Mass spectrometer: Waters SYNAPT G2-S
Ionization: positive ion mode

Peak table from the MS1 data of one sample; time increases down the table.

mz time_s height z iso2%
192.9214 244 3.9e2 - -
173.9313 244 3.8e2 - -
783.2784 244 3.1e2 - -
142.9865 244 2.8e2 - -
217.8852 244 2.5e2 - -
575.2997 249 1.3e3 - -
435.2554 249 1.2e3 - -
108.9615 249 3.2e2 - -
152.9220 249 2.9e2 - -
185.8843 249 2.5e2 - -
251.8970 249 2.1e2 - -
141.9590 252 1.8e3 - -
553.3151 252 3.2e2 - -
138.9683 252 2.5e2 - -
219.8983 252 2.5e2 - -
249.1119 252 2.2e2 - -
283.0781 257 1.9e3 - -
284.0771 257 9.8e2 - -
775.4058 257 4.6e2 - -
179.9911 257 3.8e2 - -
209.9463 257 3.6e2 - -
833.7539 257 2.5e2 - -
331.8889 257 2.5e2 - -
782.2700 257 2.3e2 - -
201.8648 257 1.5e2 - -
114.9714 260 1.1e3 - -
270.9080 260 6.9e2 - -
174.1281 260 3.4e2 - -
197.9206 260 3.1e2 - -
144.9920 260 2.8e2 - -
164.9201 260 2.5e2 - -
109.9694 260 2.3e2 - -
313.8818 260 2.2e2 - -
361.2212 264 7.1e2 - -
197.1177 264 3.9e2 - -
196.8857 264 3.8e2 - -
201.0739 264 2.4e2 - -
453.1651 264 2.4e2 - -
257.1367 268 1.2e3 - -
479.1422 268 7.2e2 - -
309.1664 268 6.3e2 - -
665.2025 268 4.3e2 - -
158.1184 268 3.4e2 - -
110.9765 268 3.4e2 - -
140.9861 268 2.6e2 - -
479.2825 272 6.7e2 - -
830.2442 272 4.3e2 - -
189.9466 272 2.0e2 - -
102.0133 277 7.2e2 - -
782.7792 277 5.1e2 - -
138.9638 277 4.3e2 - -
125.9736 277 3.8e2 - -
837.7207 277 3.7e2 - -
105.9537 277 2.6e2 - -
124.0873 277 1.7e2 - -
156.8904 280 1.0e3 - -
237.9364 280 5.1e2 - -
192.9292 280 4.9e2 - -
288.8646 280 2.4e2 - -
202.8951 280 2.1e2 - -
196.9127 285 7.4e2 - -
223.9072 285 6.3e2 - -
214.9188 285 5.6e2 - -
291.8610 285 5.5e2 - -
279.8667 285 5.4e2 - -
150.9146 285 5.4e2 - -
103.9559 285 4.0e2 - -
206.9485 285 2.8e2 - -
197.9007 285 2.5e2 - -
101.9594 285 2.1e2 - -
193.9491 285 2.1e2 - -
309.9373 288 1.2e3 - -
116.9746 288 7.1e2 - -
771.2896 288 6.8e2 - -
213.8891 288 4.9e2 - -
237.9388 288 4.7e2 - -
136.9220 288 4.6e2 - -
177.9488 288 3.4e2 - -
131.9735 288 1.9e2 - -
118.0647 288 1.8e2 - -
375.8505 288 1.8e2 - -
158.9617 292 1.5e3 - -
269.9161 292 5.8e2 - -
365.1055 292 5.0e2 - -
101.9400 292 4.9e2 - -
166.9591 292 3.9e2 - -
493.2624 292 3.6e2 - -
193.9169 296 6.3e2 - -
247.8892 296 5.8e2 - -
177.1281 296 5.5e2 - -
156.0427 296 4.6e2 - -
217.8604 296 4.5e2 - -
287.9199 296 4.3e2 - -
140.9920 296 3.8e2 - -
185.9284 296 2.9e2 - -
182.9342 296 2.5e2 - -
216.9344 296 2.4e2 - -
169.9333 296 2.2e2 - -
117.9351 300 1.3e3 - -
405.2449 300 9.0e2 - -
209.9415 300 8.8e2 - -
179.9175 300 8.4e2 - -
270.9132 300 6.9e2 - -
270.8905 300 4.1e2 - -
246.8913 300 3.4e2 - -
130.0086 300 2.8e2 - -
207.9863 300 2.0e2 - -
545.2856 300 1.8e2 - -
822.7676 300 1.7e2 - -
270.9052 305 4.1e2 - -
192.9213 305 3.3e2 - -
133.9123 305 3.1e2 - -
243.8988 305 3.1e2 - -
310.9379 305 3.0e2 - -
192.9345 305 3.0e2 - -
236.1688 305 3.0e2 - -
219.8981 305 2.3e2 - -
127.9702 305 1.9e2 - -
229.1410 308 1.6e3 - -
156.8911 308 9.6e2 - -
161.0969 308 6.9e2 - -
197.9118 308 6.2e2 - -
124.9562 308 5.8e2 - -
838.2295 308 3.3e2 - -
230.8900 308 2.7e2 - -
110.0093 308 2.7e2 - -
246.8644 308 2.2e2 - -
273.8926 308 2.2e2 - -
255.8792 308 2.1e2 - -
220.9335 308 2.0e2 - -
145.9306 308 1.9e2 - -
117.9599 313 1.2e3 - -
222.9601 313 7.1e2 - -
266.9151 313 5.4e2 - -
133.0652 313 3.7e2 - -
168.9176 313 3.3e2 - -
308.8672 313 2.9e2 - -
116.9769 313 2.2e2 - -
239.9587 313 2.0e2 - -
523.3054 316 7.1e2 - -
213.9227 316 5.8e2 - -
279.8640 316 5.4e2 - -
188.9390 316 4.6e2 - -
252.8999 316 2.8e2 - -
262.8622 316 2.7e2 - -
285.8826 316 2.5e2 - -
221.1183 316 2.3e2 - -
138.9655 316 2.3e2 - -
218.8661 316 2.2e2 - -
132.9552 316 1.6e2 - -
181.9332 320 1.5e3 - -
197.9171 320 9.0e2 - -
131.9511 320 7.3e2 - -
135.9929 320 6.5e2 - -
782.7876 320 5.5e2 - -
288.9210 320 3.7e2 - -
144.9821 320 3.1e2 - -
234.8657 320 3.0e2 - -
357.8431 320 2.8e2 - -
174.1301 320 2.6e2 - -
165.9222 320 2.5e2 - -
263.9011 320 2.3e2 - -
119.0886 320 1.9e2 - -
317.8503 320 1.6e2 - -
269.9115 324 1.1e3 - -
243.8850 324 5.5e2 - -
192.9299 324 5.4e2 - -
225.9125 324 4.0e2 - -
100.5106 324 2.5e2 - -
419.2236 324 2.2e2 - -
458.8998 324 2.1e2 - -
199.9437 324 1.8e2 - -
290.8587 328 1.7e3 - -
138.9899 328 8.2e2 - -
768.5955 328 8.1e2 - -
149.9070 328 7.2e2 - -
270.9081 328 6.5e2 - -
247.8934 328 6.2e2 - -
307.8609 328 5.9e2 - -
177.9021 328 4.2e2 - -
193.9398 328 2.4e2 - -
126.9719 333 1.6e3 - -
184.8858 333 1.3e3 - -
286.9213 333 1.1e3 - -
142.9668 333 1.0e3 - -
172.9781 333 7.1e2 - -
227.8845 333 7.0e2 - -
102.9549 333 5.1e2 - -
381.0791 333 4.8e2 - -
185.8859 333 2.7e2 - -
251.9081 333 2.7e2 - -
367.8309 333 2.6e2 - -
149.0248 333 1.8e2 - -
105.9627 333 1.4e2 - -
159.9570 336 4.0e2 - -
196.8877 336 3.9e2 - -
331.2091 348 1.8e3 - -
771.2884 424 2.0e3 - -
839.1664 429 1.4e3 - -
118.0866 441 1.9e3 - -
